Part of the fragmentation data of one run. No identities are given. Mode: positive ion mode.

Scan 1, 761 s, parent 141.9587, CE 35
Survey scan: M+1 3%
Dominant:
98.0670
Minor:
113.9950

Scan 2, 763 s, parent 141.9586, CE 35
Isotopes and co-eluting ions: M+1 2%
Dominant:
98.0260
Minor:
113.9813

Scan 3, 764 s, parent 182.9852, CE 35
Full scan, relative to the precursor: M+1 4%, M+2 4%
Dominant:
141.9999
Trace:
139.0508

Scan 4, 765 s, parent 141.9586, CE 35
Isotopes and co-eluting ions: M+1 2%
Dominant:
98.0321
Minor:
113.9887

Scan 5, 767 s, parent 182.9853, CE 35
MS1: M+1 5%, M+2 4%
Dominant:
141.9707
Trace:
139.0229

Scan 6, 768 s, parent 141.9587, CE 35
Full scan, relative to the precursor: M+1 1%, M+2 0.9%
Dominant:
98.0499
Minor:
113.9716

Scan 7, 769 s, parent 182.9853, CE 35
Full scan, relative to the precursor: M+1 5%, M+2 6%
Dominant:
141.9798
Minor:
139.0869

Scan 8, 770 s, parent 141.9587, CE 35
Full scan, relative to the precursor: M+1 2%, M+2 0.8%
Dominant:
98.0451
Minor:
114.0047

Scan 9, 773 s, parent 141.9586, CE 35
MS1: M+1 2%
Dominant:
98.0326
Minor:
114.0192

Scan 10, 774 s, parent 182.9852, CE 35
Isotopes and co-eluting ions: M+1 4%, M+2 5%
Dominant:
142.0202
Trace:
139.1357

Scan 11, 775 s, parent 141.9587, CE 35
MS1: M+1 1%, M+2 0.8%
Dominant:
98.0351
Minor:
113.9990

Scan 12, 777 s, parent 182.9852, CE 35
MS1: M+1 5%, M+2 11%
Dominant:
141.9766
Trace:
139.1084

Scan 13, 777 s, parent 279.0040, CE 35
Dominant:
237.9258
Major:
261.0106
Minor:
149.1525 / 167.0585 / 205.1531 / 221.0415 / 237.2684
Trace:
193.0985 / 201.0803 / 233.0671 / 235.0183 / 263.0543 / 264.0927

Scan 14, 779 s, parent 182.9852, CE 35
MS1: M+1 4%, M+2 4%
Dominant:
142.0715
Minor:
139.1286

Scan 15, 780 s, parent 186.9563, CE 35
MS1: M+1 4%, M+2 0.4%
Dominant:
145.9884
Major:
97.0512 / 115.0249 / 125.0116 / 143.0989
Minor:
129.1075 / 163.9758
Trace:
142.1647

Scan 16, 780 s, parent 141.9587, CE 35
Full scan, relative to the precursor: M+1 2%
Dominant:
98.0648
Minor:
113.9481

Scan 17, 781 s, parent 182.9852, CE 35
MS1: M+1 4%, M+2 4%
Dominant:
142.0166
Minor:
139.0300

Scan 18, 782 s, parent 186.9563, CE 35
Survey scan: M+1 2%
Dominant:
145.9864
Major:
97.0423 / 115.0705 / 124.9572 / 143.1220
Minor:
129.0534 / 163.9624
Trace:
88.1133 / 135.9196 / 169.1082

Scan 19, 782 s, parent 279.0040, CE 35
Dominant:
238.0081
Major:
260.9857
Minor:
149.1067 / 201.0493 / 205.0339 / 264.1185
Trace:
207.1332 / 221.2252 / 235.0166 / 263.1120

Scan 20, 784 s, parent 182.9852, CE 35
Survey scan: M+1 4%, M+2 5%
Dominant:
142.0121
Trace:
139.1507 / 159.8246

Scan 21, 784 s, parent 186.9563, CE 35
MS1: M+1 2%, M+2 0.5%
Dominant:
145.9539
Major:
97.0554 / 115.0660 / 125.0274 / 143.0851
Minor:
129.0420 / 163.8478
Trace:
142.1586

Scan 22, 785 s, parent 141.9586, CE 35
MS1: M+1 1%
Dominant:
98.0263
Minor:
113.9439

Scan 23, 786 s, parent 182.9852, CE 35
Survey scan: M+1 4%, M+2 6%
Dominant:
141.9900
Minor:
139.1288

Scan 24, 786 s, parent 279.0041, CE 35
Dominant:
237.8860
Major:
260.8291
Minor:
149.1153 / 205.0223
Trace:
167.0737 / 201.0991 / 221.1476 / 235.1071 / 262.9892 / 263.9821

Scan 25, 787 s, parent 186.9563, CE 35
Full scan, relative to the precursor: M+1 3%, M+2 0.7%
Dominant:
145.9435
Major:
97.1326 / 114.9984 / 125.0161 / 143.1109
Minor:
129.0865 / 164.0072

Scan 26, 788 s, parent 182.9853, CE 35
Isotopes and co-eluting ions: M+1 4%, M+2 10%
Dominant:
141.9865
Minor:
139.0814
Trace:
159.8623

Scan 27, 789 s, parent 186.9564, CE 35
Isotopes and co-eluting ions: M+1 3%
Dominant:
145.9537
Major:
97.0971 / 115.0833 / 124.9963 / 142.9803
Minor:
129.0540 / 163.9595
Trace:
88.0351 / 169.0960

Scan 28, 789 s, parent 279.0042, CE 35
Dominant:
237.8141
Major:
260.8151
Minor:
149.1279 / 204.8990
Trace:
167.0435 / 201.1678 / 221.1244 / 223.0359 / 235.1237 / 264.1102

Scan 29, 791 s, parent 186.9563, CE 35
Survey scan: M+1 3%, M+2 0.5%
Dominant:
145.9924
Major:
97.0895 / 115.0580 / 124.9918 / 142.9863
Minor:
128.9894 / 164.0012
Trace:
169.1200

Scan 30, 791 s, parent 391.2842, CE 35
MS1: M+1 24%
Dominant:
149.0553
Major:
167.0020 / 278.9020
Trace:
259.7245 / 372.9142

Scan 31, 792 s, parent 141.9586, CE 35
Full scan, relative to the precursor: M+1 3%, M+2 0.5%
Dominant:
98.0255
Minor:
114.0124

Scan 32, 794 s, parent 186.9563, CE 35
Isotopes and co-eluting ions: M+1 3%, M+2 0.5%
Dominant:
145.9852
Major:
97.0393 / 115.0031 / 124.9912 / 143.0146
Minor:
129.0570 / 163.9439
Trace:
169.1737

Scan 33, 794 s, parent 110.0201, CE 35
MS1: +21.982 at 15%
Dominant:
89.6023
Major:
98.4504

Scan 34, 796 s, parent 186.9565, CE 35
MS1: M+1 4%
Dominant:
145.9756
Major:
97.0239 / 114.9774 / 125.0666 / 143.0056
Minor:
129.0237 / 163.9075
Trace:
88.0488 / 142.1168 / 169.1484

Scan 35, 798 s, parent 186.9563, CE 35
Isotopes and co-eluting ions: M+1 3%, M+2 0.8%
Dominant:
145.9865
Major:
97.0770 / 115.0393 / 125.0196 / 142.9390
Minor:
129.0907 / 163.9284
Trace:
136.0376 / 169.0964

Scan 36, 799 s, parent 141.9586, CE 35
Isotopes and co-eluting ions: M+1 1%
Dominant:
98.0409
Minor:
113.9737

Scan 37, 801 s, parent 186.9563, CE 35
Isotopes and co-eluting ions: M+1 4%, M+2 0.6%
Dominant:
145.9597
Major:
97.0369 / 115.0568 / 125.0779 / 142.9105
Minor:
129.0428 / 163.9784
Trace:
169.0519

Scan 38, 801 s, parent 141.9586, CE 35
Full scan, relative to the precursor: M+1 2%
Dominant:
98.0489
Minor:
114.0903

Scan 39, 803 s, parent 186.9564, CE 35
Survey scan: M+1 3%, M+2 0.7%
Dominant:
145.9731
Major:
97.0341 / 114.9996 / 125.0822 / 142.9379
Minor:
129.0844 / 163.9140
Trace:
169.0777

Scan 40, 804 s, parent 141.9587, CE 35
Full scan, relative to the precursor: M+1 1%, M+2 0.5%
Dominant:
98.0563
Minor:
114.0872

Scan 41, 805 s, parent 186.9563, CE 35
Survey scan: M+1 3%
Dominant:
145.9653
Major:
97.0629 / 114.9923 / 125.0188 / 143.0009
Minor:
129.0348 / 163.8743
Trace:
88.1164 / 169.1888

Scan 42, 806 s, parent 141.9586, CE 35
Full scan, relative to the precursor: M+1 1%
Dominant:
98.0215
Minor:
114.0002

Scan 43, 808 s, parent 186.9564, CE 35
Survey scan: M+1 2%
Dominant:
145.9825
Major:
97.0707 / 115.0658 / 125.0196 / 143.0299
Minor:
128.9961 / 163.9901
Trace:
142.1673 / 169.1378

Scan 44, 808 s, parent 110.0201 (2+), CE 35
Dominant:
89.6582
Major:
98.4072

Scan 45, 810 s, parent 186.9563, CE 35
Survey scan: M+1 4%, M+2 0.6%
Dominant:
145.9614
Major:
97.0030 / 115.0740 / 125.1128 / 142.9224
Minor:
128.9826 / 163.9561
Trace:
88.0813

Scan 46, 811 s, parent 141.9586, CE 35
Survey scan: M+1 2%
Dominant:
98.0487
Minor:
114.0308

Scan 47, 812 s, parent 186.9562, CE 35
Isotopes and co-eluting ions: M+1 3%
Dominant:
145.9321
Major:
115.0867 / 125.0003 / 142.8864
Minor:
97.0241 / 129.0680 / 163.9891
Trace:
88.1054 / 169.1632

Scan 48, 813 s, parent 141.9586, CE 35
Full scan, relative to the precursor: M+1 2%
Dominant:
98.0189
Minor:
114.0446

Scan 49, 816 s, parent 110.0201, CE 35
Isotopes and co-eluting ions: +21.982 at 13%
Dominant:
107.1392
Major:
91.0321
Minor:
75.0642

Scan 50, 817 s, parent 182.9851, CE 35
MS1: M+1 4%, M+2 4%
Dominant:
142.0108
Minor:
139.1288

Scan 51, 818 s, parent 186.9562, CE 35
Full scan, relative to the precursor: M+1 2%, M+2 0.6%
Dominant:
146.0028
Major:
97.0629 / 115.0162 / 125.0665 / 143.0209
Minor:
129.0980 / 163.8652
Trace:
88.0676 / 135.9879 / 169.1464

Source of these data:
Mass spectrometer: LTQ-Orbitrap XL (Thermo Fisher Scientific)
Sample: blank injection
Dataset: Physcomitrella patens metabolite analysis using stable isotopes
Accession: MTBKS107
